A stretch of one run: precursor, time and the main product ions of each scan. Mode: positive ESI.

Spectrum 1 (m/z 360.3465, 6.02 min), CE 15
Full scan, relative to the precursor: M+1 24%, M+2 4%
over 33%: 268.291,360.347
8 to 33%: 91.057,269.296
up to 8%: 162.128,176.810

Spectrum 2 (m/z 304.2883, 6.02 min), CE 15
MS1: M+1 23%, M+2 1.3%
over 33%: 91.057,212.233,304.288
8 to 33%: 213.236
up to 8%: 92.059,205.011,213.231

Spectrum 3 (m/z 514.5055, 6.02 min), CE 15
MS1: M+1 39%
over 33%: 422.450,514.506
8 to 33%: 240.262,241.266,423.454
up to 8%: 58.069,91.056,226.250,254.090

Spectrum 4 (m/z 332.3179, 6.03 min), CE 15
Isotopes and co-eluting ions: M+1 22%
over 33%: 240.262,332.317
8 to 33%: 91.057,241.265
up to 8%: 92.059

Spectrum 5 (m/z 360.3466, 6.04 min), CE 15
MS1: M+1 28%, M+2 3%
over 33%: 268.291,360.346
8 to 33%: 91.056
up to 8%: 269.296,270.296

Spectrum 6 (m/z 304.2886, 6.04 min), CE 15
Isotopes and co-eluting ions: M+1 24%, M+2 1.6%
over 33%: 91.056,212.232,304.289
8 to 33%: 213.234
up to 8%: 92.062,213.240,236.118,251.969

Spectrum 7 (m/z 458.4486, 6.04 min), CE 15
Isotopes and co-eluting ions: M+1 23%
over 33%: 366.393,458.450
8 to 33%: 212.230,212.236,367.398
up to 8%: 162.109,213.235,312.023,367.408,368.401,400.230,412.237

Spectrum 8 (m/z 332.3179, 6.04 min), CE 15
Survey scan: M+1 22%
over 33%: 240.262,332.318
8 to 33%: 91.057,241.266

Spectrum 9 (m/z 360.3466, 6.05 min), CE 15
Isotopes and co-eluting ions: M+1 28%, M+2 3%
over 33%: 268.290,360.346
8 to 33%: 91.057
up to 8%: 269.295,269.302

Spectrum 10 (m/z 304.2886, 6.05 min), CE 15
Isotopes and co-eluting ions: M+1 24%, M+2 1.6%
over 33%: 91.057,212.232,304.287
8 to 33%: 213.236
up to 8%: 65.042,92.060,109.861,134.096,277.121,291.241

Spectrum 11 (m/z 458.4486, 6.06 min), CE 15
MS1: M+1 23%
over 33%: 366.393,458.448
8 to 33%: 212.234,367.397
up to 8%: 126.021,198.214,213.238,230.238,238.746,240.159,309.080,349.793,368.404,444.545

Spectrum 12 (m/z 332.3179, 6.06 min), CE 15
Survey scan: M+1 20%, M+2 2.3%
over 33%: 240.262,332.318
8 to 33%: 91.057
up to 8%: 92.060,241.265

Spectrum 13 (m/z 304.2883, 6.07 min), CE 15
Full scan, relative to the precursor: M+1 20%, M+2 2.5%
over 33%: 212.233,304.289
8 to 33%: 91.057
up to 8%: 119.085,122.104,213.237,214.244,230.241,285.899

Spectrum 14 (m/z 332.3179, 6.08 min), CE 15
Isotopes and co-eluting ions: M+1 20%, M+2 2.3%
over 33%: 240.262,332.317
8 to 33%: 91.057
up to 8%: 241.264

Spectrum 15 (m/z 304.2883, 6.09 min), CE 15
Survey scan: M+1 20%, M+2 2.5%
over 33%: 212.233,304.289
8 to 33%: 91.057,213.236
up to 8%: 58.069,63.026,92.059,133.089,149.135,202.074,213.964,222.929,226.925,265.233

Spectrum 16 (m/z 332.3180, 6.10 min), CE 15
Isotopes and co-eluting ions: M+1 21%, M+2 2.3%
over 33%: 240.262,332.318
8 to 33%: 91.057,241.265
up to 8%: 242.268

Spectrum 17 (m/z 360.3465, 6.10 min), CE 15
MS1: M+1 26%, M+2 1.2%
over 33%: 268.290,360.347
8 to 33%: 91.056,269.294
up to 8%: 270.299

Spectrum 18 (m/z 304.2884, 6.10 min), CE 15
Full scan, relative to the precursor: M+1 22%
over 33%: 212.232,304.289
8 to 33%: 91.057,213.236
up to 8%: 176.141,222.205

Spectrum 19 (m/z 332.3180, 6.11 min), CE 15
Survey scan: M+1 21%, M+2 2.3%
over 33%: 240.262,332.318
8 to 33%: 91.057,241.266
up to 8%: 92.060

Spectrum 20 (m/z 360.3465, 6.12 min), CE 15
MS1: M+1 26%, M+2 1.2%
over 33%: 268.291,360.347
8 to 33%: 91.057,269.294

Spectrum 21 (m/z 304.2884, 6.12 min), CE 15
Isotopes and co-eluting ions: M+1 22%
over 33%: 91.056,212.233,304.288
8 to 33%: 92.061,213.236
up to 8%: 58.069,65.042,152.092,157.065,209.795

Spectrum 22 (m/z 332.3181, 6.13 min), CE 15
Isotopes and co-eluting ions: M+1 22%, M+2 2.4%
over 33%: 240.262,332.317
8 to 33%: 91.057,241.265
up to 8%: 92.061

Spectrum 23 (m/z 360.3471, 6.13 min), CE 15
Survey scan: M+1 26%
over 33%: 268.292,360.347
8 to 33%: 91.057,269.294
up to 8%: 92.061,159.979,301.232,320.136

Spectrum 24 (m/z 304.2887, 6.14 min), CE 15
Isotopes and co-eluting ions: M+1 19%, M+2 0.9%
over 33%: 212.233,304.288
8 to 33%: 91.057
up to 8%: 92.060,97.101,172.112,194.808,213.234

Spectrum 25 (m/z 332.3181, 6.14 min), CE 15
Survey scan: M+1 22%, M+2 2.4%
over 33%: 240.262,332.318
8 to 33%: 91.056,241.265
up to 8%: 92.061

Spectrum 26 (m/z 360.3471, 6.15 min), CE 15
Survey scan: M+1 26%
over 33%: 360.346
8 to 33%: 91.057,268.287,268.294,269.294
up to 8%: 92.058,114.094

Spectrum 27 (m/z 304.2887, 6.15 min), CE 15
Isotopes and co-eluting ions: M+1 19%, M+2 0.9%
over 33%: 212.233,304.289
8 to 33%: 91.057
up to 8%: 92.061,213.234,244.199

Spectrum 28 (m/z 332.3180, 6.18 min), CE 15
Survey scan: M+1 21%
over 33%: 240.262,332.318
8 to 33%: 91.057,241.265

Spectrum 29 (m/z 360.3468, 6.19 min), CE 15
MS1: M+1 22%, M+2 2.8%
over 33%: 268.291,360.347
8 to 33%: 91.057
up to 8%: 174.147,269.295,270.295

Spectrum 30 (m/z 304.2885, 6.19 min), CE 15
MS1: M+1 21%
over 33%: 212.235,304.290
8 to 33%: 91.057,212.230
up to 8%: 58.068,76.042,92.057,179.091,200.103,213.236,222.934,231.239,263.089,290.207

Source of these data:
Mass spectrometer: Waters SYNAPT G2-S
